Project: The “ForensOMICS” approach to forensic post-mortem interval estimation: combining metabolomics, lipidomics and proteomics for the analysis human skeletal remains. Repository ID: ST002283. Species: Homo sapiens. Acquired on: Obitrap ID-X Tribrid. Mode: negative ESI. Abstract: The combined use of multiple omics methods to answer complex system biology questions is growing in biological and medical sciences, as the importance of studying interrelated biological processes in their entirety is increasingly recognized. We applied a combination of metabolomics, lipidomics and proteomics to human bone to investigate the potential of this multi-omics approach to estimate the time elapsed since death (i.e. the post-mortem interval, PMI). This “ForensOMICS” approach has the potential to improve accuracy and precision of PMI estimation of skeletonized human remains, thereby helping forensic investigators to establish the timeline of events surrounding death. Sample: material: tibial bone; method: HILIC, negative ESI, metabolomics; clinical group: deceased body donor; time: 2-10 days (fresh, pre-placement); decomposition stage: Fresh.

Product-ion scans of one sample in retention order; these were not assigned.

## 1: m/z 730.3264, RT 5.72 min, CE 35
{"msms": [[462.2881, 100], [684.4363, 95], [552.3380, 84], [594.3855, 63], [158.9759, 49], [100.9336, 39], [157.1947, 16], [520.8248, 14], [382.9479, 11]]}

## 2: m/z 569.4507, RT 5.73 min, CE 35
{"msms": [[391.2324, 100], [523.3288, 55], [178.8503, 9], [231.7942, 9], [404.7570, 8], [550.9116, 8], [82.0505, 8], [294.7451, 8], [355.2688, 8], [79.9953, 8], [350.2145, 8], [87.8710, 7], [82.9825, 7]]}

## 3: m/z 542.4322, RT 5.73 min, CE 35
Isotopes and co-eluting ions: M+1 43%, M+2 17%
{"msms": [[150.0763, 100], [101.1412, 94], [513.8376, 92], [74.9409, 81], [333.1276, 80], [108.1292, 76]]}

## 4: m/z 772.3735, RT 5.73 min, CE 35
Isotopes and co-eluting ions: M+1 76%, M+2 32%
{"msms": [[594.3808, 100], [462.2843, 61], [726.4753, 54], [158.9745, 50], [100.9330, 45], [115.9201, 28], [712.5414, 21], [711.0021, 18], [385.2320, 18], [452.3063, 16], [143.9641, 15], [180.8838, 15], [298.3617, 14], [112.8519, 11], [88.1045, 10], [96.9991, 8]]}

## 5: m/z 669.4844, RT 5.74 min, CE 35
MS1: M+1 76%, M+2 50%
{"msms": [[353.3288, 100], [386.0109, 100], [177.8098, 97], [232.7719, 96], [120.8791, 92], [97.8993, 91], [647.8898, 90], [190.2263, 84], [86.1112, 80]]}

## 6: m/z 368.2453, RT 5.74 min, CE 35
{"msms": [[324.0916, 100], [224.0757, 71], [296.0965, 67], [199.0439, 25], [183.0491, 21], [213.2710, 18], [82.0303, 17], [96.0122, 17], [225.8869, 16], [251.9989, 16], [79.8807, 16], [72.9206, 15]]}

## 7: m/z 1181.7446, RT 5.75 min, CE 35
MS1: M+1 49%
{"msms": [[1181.7472, 100], [954.8120, 63], [333.1624, 59], [913.5259, 54], [474.9376, 51], [288.7552, 49], [217.0364, 48], [171.9110, 46], [139.8293, 45]]}

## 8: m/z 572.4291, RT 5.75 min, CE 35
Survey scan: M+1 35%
{"msms": [[234.1566, 100], [233.1531, 96], [235.1595, 42], [375.8097, 25], [443.2566, 25], [242.1780, 24], [206.2267, 24], [264.8716, 22]]}

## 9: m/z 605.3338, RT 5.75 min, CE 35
{"msms": [[100.9329, 100], [115.9200, 61], [158.9746, 57], [581.0670, 17], [112.9850, 17], [510.5945, 15], [209.2123, 15], [527.6939, 13], [421.3331, 13], [408.6716, 13], [234.8186, 12], [96.9162, 12]]}

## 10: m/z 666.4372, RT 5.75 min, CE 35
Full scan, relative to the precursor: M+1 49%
{"msms": [[158.9745, 100], [100.9330, 90], [301.8605, 32], [333.2992, 31], [463.4783, 31], [395.7313, 30], [636.2203, 29], [114.9734, 28], [449.7420, 26], [147.1184, 26], [90.0874, 25], [338.2164, 24], [155.1793, 24]]}

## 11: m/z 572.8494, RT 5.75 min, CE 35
{"msms": [[233.1535, 100], [220.1458, 14], [267.2679, 10], [525.4286, 6], [235.1689, 5]]}

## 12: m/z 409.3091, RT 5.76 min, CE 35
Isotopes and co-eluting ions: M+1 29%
{"msms": [[409.3091, 100], [130.0055, 3], [327.1320, 3], [391.2317, 3], [228.0834, 3], [89.8895, 3], [294.8377, 3]]}
